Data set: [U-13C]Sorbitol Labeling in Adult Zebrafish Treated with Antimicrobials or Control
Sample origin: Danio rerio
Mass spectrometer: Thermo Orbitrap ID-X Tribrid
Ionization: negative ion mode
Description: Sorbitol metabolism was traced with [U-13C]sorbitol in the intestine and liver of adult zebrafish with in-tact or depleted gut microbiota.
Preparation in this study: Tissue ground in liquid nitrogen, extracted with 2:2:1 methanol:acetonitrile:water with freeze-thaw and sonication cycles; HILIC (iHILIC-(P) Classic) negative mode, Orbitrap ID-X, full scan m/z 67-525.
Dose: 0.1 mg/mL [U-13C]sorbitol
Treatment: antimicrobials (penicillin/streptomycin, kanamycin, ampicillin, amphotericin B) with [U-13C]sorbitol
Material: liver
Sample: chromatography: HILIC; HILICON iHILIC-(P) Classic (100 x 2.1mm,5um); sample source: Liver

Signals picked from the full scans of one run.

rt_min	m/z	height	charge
2.08	213.186	4.2e3	-
2.08	74.025	4.2e3	-
2.08	238.075	4.0e3	-
2.08	84.009	3.9e3	-
2.08	79.957	3.3e3	-
2.08	272.097	6.3e3	-
2.08	345.157	3.3e3	-
2.09	531.269	1.6e4	-
2.09	285.134	3.4e3	-
2.09	531.247	3.1e3	-
2.09	808.491	3.0e3	-
2.10	790.539	6.5e4	-
2.10	746.513	3.9e4	1
2.10	786.508	2.2e4	-
2.10	532.279	1.5e4	-
2.10	788.523	1.3e4	1
2.10	772.529	7.3e3	-
2.11	766.539	1.3e4	-
2.11	352.213	9.4e3	-
2.11	763.511	8.8e3	-
2.11	441.224	8.0e3	-
2.11	412.180	4.6e3	-
2.11	78.919	4.0e3	-
2.11	278.107	3.1e3	-
2.11	115.921	3.1e3	-
2.11	775.548	2.9e3	-
2.11	121.031	1.6e4	-
2.11	129.092	9.8e3	-
2.11	764.523	9.2e3	1
2.11	167.071	6.3e3	-
2.11	75.009	5.0e3	-
2.11	720.497	4.4e3	-
2.11	115.040	4.4e3	-
2.11	427.180	4.1e3	-
2.11	80.917	4.0e3	-
2.11	144.066	3.4e3	-
2.12	115.076	1.4e4	-
2.12	418.325	9.0e3	-
2.12	173.424	9.0e3	-
2.12	208.064	7.8e3	-
2.12	211.061	7.5e3	-
2.12	99.926	5.0e3	-
2.12	349.106	4.9e3	-
2.12	744.554	4.1e3	-
2.12	163.040	4.1e3	-
2.12	186.085	2.8e3	-
2.12	229.108	2.6e3	-
2.13	787.511	1.2e4	-
2.13	215.092	3.9e3	-
2.13	334.095	3.5e3	-
2.13	397.352	3.4e3	-
2.13	776.523	3.3e3	-
2.13	134.047	3.1e3	-
2.13	539.325	2.9e3	-
2.14	171.102	4.1e4	1
2.14	180.033	2.4e4	-
2.14	762.508	1.9e4	-
2.14	767.543	6.4e3	-
2.14	340.203	4.1e3	-
2.14	165.019	3.9e3	-
2.14	391.021	3.5e3	-
2.14	202.026	3.0e3	-
2.14	518.288	2.8e3	-
2.15	141.019	1.9e4	-
2.15	742.539	8.5e3	1
2.15	279.234	5.3e3	-
2.15	313.165	4.5e3	-
2.15	748.527	3.9e3	-
2.15	722.512	3.7e3	-
2.15	327.180	3.5e3	-
2.15	142.051	3.5e3	-
2.15	531.386	3.1e3	-
2.15	297.243	2.8e3	-
2.15	199.061	5.1e3	-
2.15	257.239	2.7e3	-
2.16	341.269	4.3e3	-
2.16	280.086	2.8e3	-
2.17	144.074	3.3e3	-
2.17	336.185	3.1e3	-
2.17	239.059	3.0e3	-
2.17	141.055	2.8e3	-
2.17	201.149	2.7e3	-
2.18	121.031	1.5e4	-
2.18	155.071	7.2e3	-
2.18	124.007	3.3e3	-
2.19	151.043	6.1e4	-
2.19	169.017	5.6e3	-
2.19	337.236	3.9e3	-
2.19	714.507	3.4e3	-
2.19	208.066	3.1e3	-
2.19	180.049	2.8e3	-
2.19	156.005	9.8e3	-
2.19	271.105	5.2e3	-
2.19	527.305	3.1e3	-
2.20	83.025	1.1e4	-
2.20	118.993	8.3e3	-
2.20	236.096	5.7e3	-
2.20	125.036	4.0e3	-
2.20	150.056	3.9e3	-
2.20	150.002	3.2e3	-
